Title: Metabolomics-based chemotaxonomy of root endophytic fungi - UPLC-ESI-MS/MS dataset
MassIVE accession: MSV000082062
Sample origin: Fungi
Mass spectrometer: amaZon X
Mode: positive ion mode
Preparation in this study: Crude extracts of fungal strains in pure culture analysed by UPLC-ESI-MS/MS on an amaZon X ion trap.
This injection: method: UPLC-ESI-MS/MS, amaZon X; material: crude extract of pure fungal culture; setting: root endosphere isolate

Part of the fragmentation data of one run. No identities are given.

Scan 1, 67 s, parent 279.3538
120.1312  9
146.9622  4
148.0109  5
153.0461  14
180.0357  100
200.9546  5
218.9989  14
232.0531  5
233.2699  3
234.9286  6
252.0763  8
260.9908  3
261.9923  3
263.3057  5

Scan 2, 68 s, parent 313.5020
123.1557  41
151.0618  70
168.0219  46
214.0847  63
238.9583  68
239.1941  85
253.8481  66
257.2835  89
267.0530  53
271.8126  40
282.2095  42
286.9521  62
296.1465  58
297.2286  100

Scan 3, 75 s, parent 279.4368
149.0705  8
153.0162  13
180.0567  100
182.0564  5
200.9225  6
201.1740  6
217.9524  7
219.0416  22
219.9797  4
231.1497  10
245.2185  13
249.1124  10
252.0861  19
259.8332  9

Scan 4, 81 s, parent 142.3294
113.1156  100
113.8944  53
124.1424  52

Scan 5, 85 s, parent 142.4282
114.3346  100

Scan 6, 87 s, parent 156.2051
110.0826  47
113.9371  100
114.0860  84
124.0219  24
139.0516  38

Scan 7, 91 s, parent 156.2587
114.9286  17
124.0414  100
126.9849  8

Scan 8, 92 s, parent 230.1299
128.0198  12
138.1468  3
156.0996  6
166.0177  3
170.1026  100
171.0866  9
184.0968  6
197.7735  4
198.0187  7
199.0274  5
202.0219  3
208.2621  3
212.0331  20
213.0877  4

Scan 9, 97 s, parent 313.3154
103.0482  54
109.0747  100
133.0843  31
137.1653  35
172.1382  31
238.8985  32
257.1256  50
277.2718  32
278.0574  30
285.8813  32
287.0027  88
295.1900  60
295.9548  42
297.1293  38

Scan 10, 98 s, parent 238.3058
118.0260  14
168.1152  4
175.1781  5
191.0087  8
191.9077  8
194.9499  6
201.1009  7
202.0842  5
206.0574  100
206.9544  5
207.1443  11
219.1440  34
219.9905  7
220.8077  4

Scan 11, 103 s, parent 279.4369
120.0406  8
147.9841  5
152.9896  11
175.9723  5
179.0128  6
180.0149  100
182.0601  5
183.2092  4
189.0919  4
200.9733  7
218.9733  12
224.0244  6
248.1879  7
248.8974  5

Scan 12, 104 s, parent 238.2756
118.0453  9
133.0425  5
137.1458  4
139.0844  4
149.1885  6
191.1783  5
194.0177  7
196.0844  6
198.0214  4
206.0185  100
218.9965  11
219.1937  24
220.0826  5
220.8596  9

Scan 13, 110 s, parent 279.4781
120.0083  9
138.0072  11
153.0739  7
180.0111  100
182.0249  7
186.9905  7
200.9830  9
219.0628  28
219.9487  6
249.1160  9
250.9532  6
252.0774  8
261.1881  16
262.0756  10

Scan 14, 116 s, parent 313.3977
109.1480  18
135.1342  19
137.1325  20
148.8968  16
165.1085  21
212.9593  29
239.1796  26
240.9228  15
248.9642  15
257.2516  100
258.3055  18
284.2719  19
286.9481  22
305.3006  34

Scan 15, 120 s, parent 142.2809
124.1465  100

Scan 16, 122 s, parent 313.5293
123.1288  58
151.0750  27
214.1156  33
215.1460  29
216.0537  24
228.2720  32
253.9712  28
257.2115  100
267.0840  26
270.9283  26
286.8977  29
294.1786  26
296.1906  36
296.6784  41

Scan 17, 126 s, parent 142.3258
113.9575  71
120.0822  69
124.1162  100
125.0797  24

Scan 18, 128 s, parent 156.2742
124.0854  100
125.0820  44
139.8032  91

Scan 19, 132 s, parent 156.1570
111.9910  59
124.1469  35
137.8345  61
152.4593  100

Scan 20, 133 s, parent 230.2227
110.1050  5
127.8685  4
128.0898  10
152.0101  4
156.0515  6
170.0962  100
171.0487  9
179.9614  3
184.0786  5
198.0482  7
211.1517  7
211.9974  19

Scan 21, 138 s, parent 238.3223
118.0266  43
135.0575  9
190.9278  8
191.9276  6
194.9322  7
195.1349  10
195.8658  8
206.0522  100
210.0842  10
215.0314  7
219.1312  28
221.0782  19
224.7408  7
234.8030  7

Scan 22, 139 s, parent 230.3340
127.9903  20
128.1259  2
156.1076  12
170.1223  100
171.1424  13
184.0901  2
198.0427  18
212.1013  19

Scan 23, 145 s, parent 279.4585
120.0192  8
135.0776  9
148.0115  6
176.1468  6
180.0231  100
182.1061  10
200.9845  8
218.9673  16
219.1550  6
224.2747  8
231.0849  8
260.0047  8
262.0575  9
264.8971  6

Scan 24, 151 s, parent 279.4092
119.9372  11
153.0070  22
180.0370  100
182.1100  14
200.9836  15
206.1455  10
207.0339  9
219.0068  31
220.0515  12
234.9790  13
242.9289  10
260.9542  16
263.2458  11
263.8621  9

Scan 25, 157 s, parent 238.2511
117.9957  14
125.0551  5
149.9591  5
177.0528  13
201.1955  15
206.0565  100
206.9991  14
213.8099  11
214.9902  4
218.9717  37
219.2587  13
219.8342  5
220.1704  28
220.9825  21

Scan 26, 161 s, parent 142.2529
114.0297  100
124.1154  40
124.9650  19

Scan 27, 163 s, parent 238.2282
117.9891  19
132.9127  10
135.1158  10
163.1473  11
191.9623  5
195.0122  7
197.9277  6
206.0454  100
207.0959  8
213.8420  7
215.8034  10
218.0534  7
219.1017  28
221.0773  11

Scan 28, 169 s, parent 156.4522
101.0529  54
114.0218  24
124.0584  13
124.9849  5
146.0529  100

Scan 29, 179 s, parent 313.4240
109.1141  42
202.9613  57
215.0049  85
228.1469  35
238.9988  39
248.9663  67
251.8968  61
257.2974  100
269.0363  90
270.0575  58
278.0011  32
287.0497  52
294.0559  56
295.8876  42

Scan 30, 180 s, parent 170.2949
123.1471  20
128.0263  78
129.0173  8
131.0469  10
133.0513  17
141.8321  20
151.1157  96
152.0009  100
